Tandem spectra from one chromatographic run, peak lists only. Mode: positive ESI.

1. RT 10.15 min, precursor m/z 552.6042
112.0793 8
149.0154 10
170.1134 9
245.2162 8
253.2699 8
254.2812 23
255.2851 11
257.2767 9
265.2720 8
268.2979 18
272.2999 9
279.2309 14
282.3140 49
283.3113 18
284.2922 16
285.2932 9
286.3080 12
296.3265 12
450.3748 8
464.5254 19
465.5371 8
466.5239 10
492.5535 20
510.5561 13
520.5691 11
532.5435 10
550.6291 100
552.6044 26

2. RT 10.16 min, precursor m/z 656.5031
120.9674 11
137.1274 10
151.0729 10
152.0322 10
158.9648 11
161.0593 10
206.1457 11
207.0608 34
208.0768 11
210.0512 12
225.0747 100
226.0776 17
243.0849 39
258.2852 12
264.1233 17
264.2032 10
265.1348 10
265.2900 10
286.3013 14
308.3297 15
317.2003 13
336.3128 12
399.2346 14
416.2850 13
431.3604 10
537.6035 10
611.5336 12
616.5628 12

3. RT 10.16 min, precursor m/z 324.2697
98.0077 10
100.0252 12
112.0288 10
128.0534 11
137.1321 10
157.0632 12
185.0689 13
186.2254 15
200.1339 12
210.1146 13
215.0764 10
238.0999 13
242.1103 11
243.0639 17
244.1746 14
255.1385 12
261.2101 10
262.9027 8
279.1588 8
279.1886 12
284.1729 7
285.1857 12
286.3080 14
294.3622 7
306.2087 11
309.2553 11
322.3106 10
324.2709 100

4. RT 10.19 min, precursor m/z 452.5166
47.9123 9
109.1026 10
123.1127 9
125.0879 9
135.0034 10
139.1130 12
149.1293 14
151.0971 13
155.1408 10
167.0779 11
176.0678 10
179.1992 8
200.1956 11
242.2275 16
256.2592 13
257.2668 12
285.1418 9
315.2226 8
334.3504 10
360.2060 11
373.4391 10
395.3925 12
407.7388 11
409.4465 10
449.3582 9
450.4081 8
450.5070 21
452.5185 100

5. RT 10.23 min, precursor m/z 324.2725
99.0139 5
116.0538 4
120.0906 4
126.0329 3
133.0641 5
162.0756 3
165.0653 4
165.1394 4
172.2205 3
176.0818 4
182.1016 4
189.1153 3
198.1347 4
199.1488 4
228.2696 4
237.9475 3
252.1825 3
255.1014 3
258.8679 3
258.9991 3
266.1464 4
266.1918 3
282.3205 5
292.8238 3
296.1121 3
308.0796 4
322.3159 4
324.2716 100

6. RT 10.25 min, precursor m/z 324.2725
78.8948 6
95.0901 5
99.0123 4
109.1022 4
110.1000 5
111.9893 6
112.0237 5
132.0800 5
133.0962 4
134.1026 4
149.0233 8
151.0760 5
151.1102 4
151.1419 5
159.1208 6
163.1124 5
173.1008 5
184.9751 4
192.1757 5
221.1157 5
238.1592 6
239.1265 4
244.1259 5
278.1048 5
281.2896 5
304.8296 4
308.3449 5
324.2728 100

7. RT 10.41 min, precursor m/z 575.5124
97.1148 12
121.1164 11
124.1011 12
132.1239 12
159.1560 13
181.0774 14
187.1273 14
212.2659 12
234.2639 12
256.3013 10
264.3098 11
266.3289 12
270.1723 12
284.3347 18
293.2502 11
318.2553 10
327.3989 10
341.2617 12
402.1144 10
463.3630 26
515.5714 12
527.5503 10
537.4011 13
539.5088 10
572.5533 11
573.5527 17
573.6160 16
575.5112 100

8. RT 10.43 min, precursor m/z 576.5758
124.1030 11
131.8786 14
137.1536 9
149.1552 10
177.1441 10
178.1456 11
182.2203 11
182.9859 10
254.3208 13
256.2982 18
269.1422 11
279.2808 9
284.3368 14
296.3664 12
303.2625 10
309.3685 11
313.1071 9
322.3232 9
345.2334 9
375.3766 9
377.3512 9
520.6522 21
521.2983 13
558.3495 10
573.6651 10
574.6194 13
574.8779 10
576.5764 100

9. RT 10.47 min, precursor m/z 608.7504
99.0552 15
130.1128 14
135.1369 20
137.0904 14
149.0408 12
151.1328 17
177.7872 17
183.1576 25
198.1136 14
241.3029 12
258.3207 12
282.3514 100
283.3466 18
284.3337 35
295.3620 15
296.3707 21
313.3116 32
322.3582 14
353.3188 18
392.3760 12
520.6541 24
521.7103 17
539.6671 21
546.6758 12
553.6407 13
606.6370 16
606.7275 14
608.7572 28

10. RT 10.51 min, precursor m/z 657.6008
101.0683 12
103.0525 15
113.0723 12
133.0784 12
135.0509 19
135.1410 11
139.1287 12
166.1197 12
191.1158 11
211.2272 11
253.1727 13
264.3020 21
279.2658 13
280.3066 11
301.2631 13
317.2416 12
319.2728 15
320.2619 13
335.2034 11
338.3188 20
339.3464 10
339.3727 13
356.4054 10
491.4626 10
637.7762 11
654.5223 11
655.1327 11
657.6005 100

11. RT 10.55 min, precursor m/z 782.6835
104.1229 8
147.0080 10
158.9907 6
170.1488 5
184.0995 100
185.1093 6
225.0788 6
227.1623 5
257.1775 6
279.1297 5
311.2794 6
446.3327 5
467.3425 5
483.3155 5
494.5749 5
539.6758 8
593.7766 5
601.5896 5
631.5821 5
640.6672 5
721.5636 5
723.6007 6
724.6888 5
726.6595 5
779.6607 6
780.6641 7
780.9422 12
782.6841 12

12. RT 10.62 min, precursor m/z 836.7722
108.1092 8
149.1748 9
184.0972 100
185.1049 11
187.1100 14
239.2669 9
255.2953 12
298.2674 8
301.2515 8
326.3155 10
355.1253 13
411.2002 11
411.4381 8
419.3387 8
464.4006 9
506.4375 9
508.6532 11
523.5710 10
540.6707 9
549.5681 9
577.5864 8
655.7203 8
691.7229 8
778.7382 8
822.8035 8
834.7220 12
834.8243 9
836.7728 36

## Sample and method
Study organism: Pseudomonas aeruginosa group
MS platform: maXis
Material: sputum culture in artificial CF medium
Setting: pH 5.5
Study: WinCF pH Experiments
